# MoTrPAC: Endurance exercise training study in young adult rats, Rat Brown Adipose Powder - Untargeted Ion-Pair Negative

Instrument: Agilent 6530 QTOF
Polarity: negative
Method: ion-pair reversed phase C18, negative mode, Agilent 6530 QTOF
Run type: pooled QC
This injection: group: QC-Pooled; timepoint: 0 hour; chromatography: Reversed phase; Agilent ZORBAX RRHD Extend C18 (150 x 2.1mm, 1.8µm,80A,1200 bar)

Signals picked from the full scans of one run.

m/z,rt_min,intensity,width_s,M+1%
618.162,5.97,6.3e3,5,19
446.819,5.97,5.1e3,7,-
586.854,5.97,4.7e3,4,-
544.797,5.97,4.0e3,6,-
510.858,5.97,3.9e3,6,-
101.025,5.97,3.2e3,5,-
448.816,5.97,1.8e3,9,-
216.928,5.98,7.6e3,7,-
590.095,5.98,3.0e3,3,-
346.296,5.98,2.1e3,5,-
546.793,5.98,1.8e3,5,-
428.848,6.00,5.3e3,10,-
762.733,6.00,4.5e3,5,-
728.794,6.00,4.1e3,6,-
860.708,6.00,2.9e3,5,-
800.003,6.00,2.9e3,8,-
836.095,6.00,2.8e3,5,-
764.729,6.00,2.6e3,5,-
198.918,6.00,2.4e3,7,-
322.826,6.00,2.3e3,5,-
664.754,6.00,2.3e3,6,-
1017.967,6.02,7.3e3,3,24
842.737,6.02,5.8e3,7,-
864.718,6.02,4.1e3,7,-
1055.895,6.02,3.9e3,5,-
611.144,6.02,2.7e3,17,-
980.666,6.02,2.5e3,7,-
962.697,6.02,2.3e3,5,-
848.753,6.02,2.3e3,5,-
388.065,6.02,2.1e3,6,-
882.689,6.02,1.8e3,8,-
132.900,6.03,7.2e3,16,-
434.864,6.03,6.8e3,6,-
456.011,6.03,6.2e3,16,-
458.009,6.03,5.7e3,10,-
646.783,6.03,5.4e3,8,-
652.800,6.03,4.0e3,7,-
750.776,6.03,3.7e3,7,-
457.012,6.03,3.2e3,10,-
336.887,6.03,3.2e3,9,-
548.808,6.03,2.6e3,11,-
99.926,6.05,3.4e3,16,-
137.892,6.07,5.4e3,15,-
766.741,6.07,2.7e3,9,-
72.943,6.08,4.3e3,17,-
155.865,6.08,3.6e3,11,-
399.948,6.12,7.8e3,12,34
153.868,6.12,3.3e3,15,-
668.766,6.12,1.7e3,9,-
438.940,6.17,2.0e3,8,38
436.943,6.18,2.8e3,10,-
270.796,6.18,1.9e3,11,-
70.947,6.20,7.7e3,15,-
596.916,6.20,2.2e3,4,-
378.981,6.22,5.7e3,9,-
476.958,6.22,4.7e3,4,-
758.969,6.22,4.1e3,8,-
856.947,6.22,2.1e3,5,-
774.936,6.22,2.1e3,8,-
498.939,6.22,2.0e3,4,-
736.988,6.23,3.0e3,8,25
1018.998,6.23,2.8e3,7,-
1012.982,6.23,2.1e3,8,29
1039.110,6.27,4.2e3,5,28
1181.052,6.27,3.5e3,7,33
1175.035,6.27,3.3e3,6,41
598.993,6.27,3.3e3,6,-
592.977,6.27,3.1e3,6,-
199.001,6.27,2.0e3,8,-
1191.110,6.27,1.9e3,5,-
96.970,6.28,7.5e3,6,-
921.022,6.28,7.3e3,8,23
1077.061,6.28,5.8e3,5,31
899.040,6.28,4.6e3,8,36
660.992,6.28,4.5e3,8,20
915.006,6.28,4.5e3,7,27
525.073,6.28,3.9e3,5,-
654.977,6.28,3.9e3,8,15
78.960,6.28,3.4e3,6,-
316.981,6.28,3.2e3,7,-
936.989,6.28,3.0e3,8,29
1099.043,6.28,3.0e3,7,-
1105.057,6.28,2.6e3,6,25
1197.018,6.28,2.5e3,7,39
557.003,6.28,2.5e3,5,-
752.954,6.28,2.3e3,7,-
341.025,6.30,3.8e3,5,-
1034.964,6.30,2.8e3,8,28
943.004,6.30,2.6e3,5,23
160.962,6.30,2.5e3,4,-
647.031,6.33,2.4e3,10,22
359.949,6.38,1.9e3,12,-
477.032,6.40,3.4e3,12,23
313.051,6.43,4.1e3,6,20
406.317,6.43,2.8e3,10,30
128.035,6.43,2.6e3,11,-
370.223,6.43,1.8e3,8,-
419.048,6.45,6.8e3,7,17
531.062,6.45,2.3e3,5,-
425.068,6.45,2.3e3,6,-
437.021,6.45,1.7e3,7,-
234.975,6.47,6.3e3,18,-
277.024,6.47,5.0e3,8,-
389.038,6.47,4.9e3,6,-
346.990,6.47,3.9e3,8,-
483.048,6.47,3.8e3,8,-
426.994,6.47,2.9e3,7,-
236.971,6.47,2.6e3,17,-
314.981,6.47,2.5e3,8,-
325.007,6.47,2.0e3,10,-
471.040,6.47,1.9e3,7,-
247.013,6.48,4.7e3,9,-
329.016,6.48,4.5e3,9,-
359.027,6.48,4.3e3,6,-
320.996,6.48,2.3e3,8,-
441.030,6.48,2.1e3,8,-
342.979,6.48,1.8e3,8,-
287.052,6.50,7.3e3,5,-
111.020,6.50,5.1e3,5,-
399.065,6.50,2.6e3,5,-
418.964,6.50,2.5e3,5,-
368.971,6.50,2.4e3,7,-
336.963,6.50,2.3e3,8,-
448.977,6.50,2.0e3,6,-
428.994,6.50,2.0e3,10,-
453.033,6.50,1.8e3,11,-
299.006,6.52,5.2e3,14,-
204.965,6.52,3.3e3,9,-
306.951,6.52,2.8e3,8,-
312.968,6.52,2.6e3,6,-
411.020,6.52,2.4e3,8,-
371.003,6.52,2.2e3,12,-
444.961,6.52,2.1e3,9,-
171.027,6.53,3.3e3,8,-
286.969,6.53,2.9e3,8,-
392.965,6.53,2.5e3,15,-
511.022,6.53,2.5e3,12,-
318.975,6.53,2.4e3,15,-
328.938,6.53,2.3e3,5,-
474.967,6.53,1.7e3,12,-
316.980,6.55,4.7e3,15,-
229.012,6.55,3.9e3,7,-
490.994,6.55,3.0e3,11,-
340.993,6.55,2.6e3,12,-
393.017,6.55,2.3e3,11,-
408.989,6.55,2.3e3,7,-
377.056,6.55,2.1e3,7,-
264.903,6.55,2.1e3,11,-
506.960,6.55,1.8e3,8,-
489.041,6.57,7.5e3,7,-
276.941,6.57,4.9e3,10,-
476.957,6.57,3.2e3,12,-
469.007,6.57,3.0e3,5,-
388.957,6.57,2.8e3,9,-
542.977,6.57,2.4e3,5,-
520.997,6.57,2.3e3,12,-
160.962,6.57,2.3e3,12,-
266.959,6.57,2.2e3,16,-
236.947,6.57,2.1e3,14,-
484.980,6.57,2.0e3,10,-
242.965,6.57,2.0e3,10,-
527.010,6.57,1.8e3,9,-
250.993,6.57,1.7e3,6,-
571.044,6.58,3.9e3,6,25
563.018,6.58,3.7e3,9,-
363.009,6.58,3.4e3,11,-
346.295,6.58,2.7e3,11,-
387.011,6.58,2.7e3,6,-
498.938,6.58,2.4e3,14,-
555.084,6.58,2.4e3,5,-
831.073,6.58,2.4e3,7,-
230.965,6.58,2.2e3,7,-
460.980,6.58,2.2e3,11,-
364.968,6.58,2.0e3,7,-
498.979,6.58,2.0e3,7,-
436.943,6.58,1.9e3,13,-
691.000,6.58,1.9e3,6,-
475.021,6.58,1.9e3,9,-
578.982,6.58,1.9e3,7,-
319.041,6.58,1.8e3,9,-
305.023,6.58,1.8e3,13,-
675.029,6.58,1.8e3,4,-
1062.964,6.58,1.8e3,4,-
341.024,6.60,8.3e3,14,12
356.997,6.60,7.9e3,10,-
801.063,6.60,7.3e3,6,20
547.054,6.60,7.0e3,6,-
823.044,6.60,6.0e3,6,-
639.009,6.60,6.0e3,7,-
281.004,6.60,5.4e3,8,-
200.954,6.60,4.9e3,9,-
438.993,6.60,4.6e3,11,-
921.020,6.60,4.2e3,7,-
557.005,6.60,3.7e3,9,-
364.964,6.60,3.3e3,9,-
807.080,6.60,3.3e3,6,-
829.065,6.60,3.1e3,6,-
190.973,6.60,3.0e3,6,-
645.024,6.60,2.8e3,8,-
282.958,6.60,2.8e3,11,-
